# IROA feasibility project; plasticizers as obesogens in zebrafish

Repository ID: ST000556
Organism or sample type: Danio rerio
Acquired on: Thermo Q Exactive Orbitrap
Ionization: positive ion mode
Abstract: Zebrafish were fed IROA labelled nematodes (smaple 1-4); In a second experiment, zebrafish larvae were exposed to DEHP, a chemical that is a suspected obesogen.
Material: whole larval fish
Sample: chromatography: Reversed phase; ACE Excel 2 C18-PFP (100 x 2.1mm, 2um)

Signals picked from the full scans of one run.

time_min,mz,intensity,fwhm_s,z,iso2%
7.13,218.984,5.0e4,88,-,-
7.14,83.536,9.5e4,6,-,-
7.14,290.134,5.0e4,2,-,-
7.14,185.128,5.0e4,2,-,-
7.15,212.206,6.8e4,12,2,-
7.15,180.138,5.1e4,2,-,-
7.16,90.521,1.0e5,6,-,-
7.16,229.154,4.4e4,3,-,-
7.16,90.504,8.1e4,3,-,-
7.17,91.524,1.1e5,23,-,-
7.17,184.096,2.5e5,2,1,-
7.18,275.109,4.7e4,3,-,-
7.19,83.037,6.9e4,7,-,-
7.19,141.807,5.8e4,12,-,-
7.19,70.514,4.9e4,11,-,-
7.20,90.502,7.2e4,2,-,-
7.21,97.029,4.6e4,3,-,-
7.22,138.091,5.9e4,2,-,-
7.22,73.532,5.6e4,23,-,-
7.23,100.510,1.6e5,94,-,-
7.23,77.999,6.3e4,17,-,-
7.23,203.091,4.4e4,2,-,-
7.24,181.084,1.3e5,2,1,-
7.24,141.091,1.0e5,2,-,-
7.24,90.521,1.0e5,5,-,-
7.25,138.128,1.2e5,4,1,-
7.25,197.612,8.8e4,2,2,-
7.25,172.618,7.9e4,2,-,-
7.25,168.609,4.4e4,2,-,-
7.25,201.620,1.8e5,2,-,-
7.25,228.133,6.0e4,4,-,-
7.25,175.107,4.9e4,3,-,-
7.25,117.102,4.0e4,3,-,-
7.27,90.550,6.9e4,2,-,-
7.27,188.128,4.0e4,2,-,-
7.28,89.507,1.8e5,67,-,-
7.29,102.091,9.7e4,3,-,-
7.29,177.113,8.7e4,4,-,-
7.30,141.102,4.1e4,2,-,-
7.30,178.123,8.2e4,3,1,-
7.30,353.219,4.9e4,5,-,-
7.30,171.065,4.2e4,4,-,-
7.31,338.145,9.0e4,2,2,-
7.31,206.102,5.1e4,2,-,-
7.31,189.076,4.2e4,2,-,-
7.31,238.415,4.2e4,2,3,-
7.31,90.507,5.9e4,4,-,-
7.33,229.154,9.4e4,3,1,-
7.33,305.156,1.9e5,2,1,-
7.33,283.174,1.7e5,2,1,-
7.33,161.065,6.3e4,2,-,-
7.34,70.514,4.6e4,5,-,-
7.34,223.093,2.2e5,2,1,-
7.34,183.101,7.4e4,3,-,-
7.34,209.078,4.7e4,2,-,-
7.34,246.169,4.1e4,2,-,-
7.34,168.065,4.0e4,2,-,-
7.35,74.060,1.2e5,49,-,-
7.35,239.067,4.0e4,2,-,-
7.35,250.144,4.6e4,2,-,-
7.36,91.524,1.1e5,9,-,-
7.36,90.507,5.0e4,2,-,-
7.36,225.109,8.4e4,20,-,-
7.37,253.117,5.1e4,2,-,-
7.38,139.123,7.5e4,2,-,-
7.38,199.128,6.3e4,4,2,-
7.39,197.612,7.4e4,2,2,-
7.39,175.107,4.1e4,2,-,-
7.39,219.075,3.8e4,2,-,-
7.39,315.071,3.1e5,2,2,-
7.39,208.553,2.9e5,2,2,-
7.39,380.050,2.4e5,2,1,-
7.39,196.026,1.7e5,2,2,-
7.39,167.526,1.7e5,2,2,-
7.39,201.620,1.6e5,2,-,-
7.39,180.051,1.0e5,2,2,-
7.39,334.054,6.0e4,1,-,-
7.39,190.036,5.2e4,2,-,-
7.39,108.536,4.2e4,3,-,-
7.39,591.191,3.9e4,2,-,-
7.40,232.154,4.9e4,2,-,-
7.40,302.194,9.5e4,2,1,-
7.41,222.148,1.1e5,2,1,-
7.42,83.037,5.9e4,3,-,-
7.42,198.120,5.1e4,11,-,-
7.43,70.514,4.2e4,6,-,-
7.44,91.524,1.2e5,5,-,-
7.44,154.990,9.0e4,230,-,-
7.44,90.507,5.0e4,2,-,-
7.44,113.096,5.5e4,3,-,-
7.45,314.179,5.6e4,2,-,-
7.45,319.136,3.8e4,2,-,-
7.46,91.524,1.1e5,11,-,-
7.47,90.506,6.8e4,2,-,-
7.47,228.133,6.5e4,2,-,-
7.48,97.534,4.5e4,30,-,-
7.48,244.128,7.7e4,2,-,-
7.49,223.107,1.0e5,2,1,-
7.49,90.548,9.4e4,14,-,-
7.49,77.999,5.7e4,2,-,-
7.49,228.095,4.3e4,3,-,-
7.49,90.507,4.9e4,2,-,-
7.49,299.146,4.9e4,2,-,-
7.50,74.060,1.4e5,9,-,-
7.50,83.037,7.0e4,4,1,-
7.50,186.019,5.6e4,14,-,-
7.50,136.112,4.8e4,3,-,-
7.50,102.009,4.2e4,5,-,-
7.51,170.081,6.4e4,2,-,-
7.51,94.546,4.7e4,48,-,-
7.51,197.078,8.8e4,3,-,-
7.52,99.044,5.0e4,2,-,-
7.52,83.037,6.7e4,2,-,-
7.53,123.554,6.9e4,8,-,-
7.53,157.086,5.0e4,3,-,-
7.53,349.183,1.2e5,2,1,-
7.53,361.233,9.6e4,2,2,-
7.53,125.059,6.8e4,2,-,-
7.53,239.125,4.9e4,2,-,-
7.54,82.022,1.4e5,58,-,-
7.54,327.200,1.1e5,2,1,-
7.54,159.065,7.3e4,2,-,-
7.54,83.517,5.6e4,29,-,-
7.54,171.065,9.3e4,2,-,-
7.54,90.506,5.2e4,1,-,-
7.54,190.095,5.0e4,2,-,-
7.55,244.128,2.0e5,2,-,-
7.55,236.110,9.1e4,3,1,-
7.55,150.121,8.1e4,8,-,-
7.55,70.514,5.2e4,4,-,-
7.55,302.177,4.7e4,2,2,-
7.55,123.048,6.2e4,1,-,-
7.55,83.037,6.2e4,2,-,-
7.55,102.060,4.9e4,14,-,-
7.55,132.102,4.9e4,2,-,-
7.55,220.116,1.8e5,2,1,-
7.55,138.122,1.4e5,2,-,-
7.55,77.999,5.7e4,5,-,-
7.55,216.134,5.0e4,2,-,-
7.55,259.170,4.1e4,2,2,-
7.55,227.130,4.0e4,2,-,-
7.56,142.164,5.8e4,2,-,-
7.56,313.162,5.5e4,2,-,-
7.56,152.947,5.5e4,113,-,-
7.56,116.107,5.4e4,3,-,-
7.56,151.086,5.2e4,2,-,-
7.56,111.522,5.1e4,39,-,-
7.56,91.528,3.9e4,80,-,-
7.57,294.083,2.1e5,2,1,-
7.57,131.106,1.3e5,9,-,-
7.57,117.091,1.1e5,9,-,-
7.57,196.037,5.6e4,2,-,-
7.58,215.125,9.1e4,4,-,-
7.58,96.526,5.2e4,80,-,-
7.59,194.175,1.5e5,10,1,-
7.59,90.506,5.4e4,3,-,-
7.59,230.150,5.2e4,2,-,-
7.59,166.144,8.7e4,9,-,-
7.59,243.182,4.8e4,4,-,-
7.60,73.065,1.3e5,10,-,-
7.60,73.532,5.9e4,22,-,-
7.60,154.052,5.5e4,2,-,-
7.60,102.006,4.9e4,5,-,-
7.61,209.078,1.6e5,2,1,-
7.61,204.122,8.1e4,2,-,-
7.61,103.032,5.9e4,46,-,-
7.61,109.065,5.2e4,2,-,-
7.61,130.509,4.3e4,45,-,-
7.61,82.022,1.4e5,5,-,-
7.61,95.044,6.6e4,44,-,-
7.61,187.097,3.9e4,3,-,-
7.62,90.550,6.3e4,5,-,-
7.62,171.065,4.6e4,2,-,-
7.62,70.514,4.2e4,2,-,-
7.62,264.141,7.6e4,2,1,-
7.62,195.099,5.4e4,2,-,-
7.63,90.055,5.7e4,5,-,-
7.64,313.162,1.8e5,1,1,-
7.64,461.189,7.6e4,3,-,-
7.64,90.507,7.1e4,1,-,-
7.64,209.042,5.2e4,1,-,-
7.64,113.017,4.9e4,36,-,-
7.64,84.057,4.6e4,3,-,-
7.64,153.556,4.3e4,1,-,-
7.64,246.072,3.2e5,2,1,-
7.64,193.100,2.1e5,1,-,-
7.64,395.410,1.1e5,64,-,-
7.64,229.091,1.0e5,2,-,-
7.64,252.078,7.1e4,2,-,-
7.64,253.084,6.2e4,2,-,-
7.65,119.071,2.6e5,2,-,-
7.65,415.224,2.5e5,2,-,-
7.65,148.057,2.2e5,2,-,-
7.65,75.030,1.6e5,2,-,-
7.65,144.049,1.3e5,1,-,-
7.65,416.228,1.2e5,1,-,-
7.65,164.561,1.0e5,2,-,-
7.65,207.803,7.3e4,1,-,-
7.65,153.054,2.6e5,2,-,-
7.65,147.099,2.1e5,2,-,-
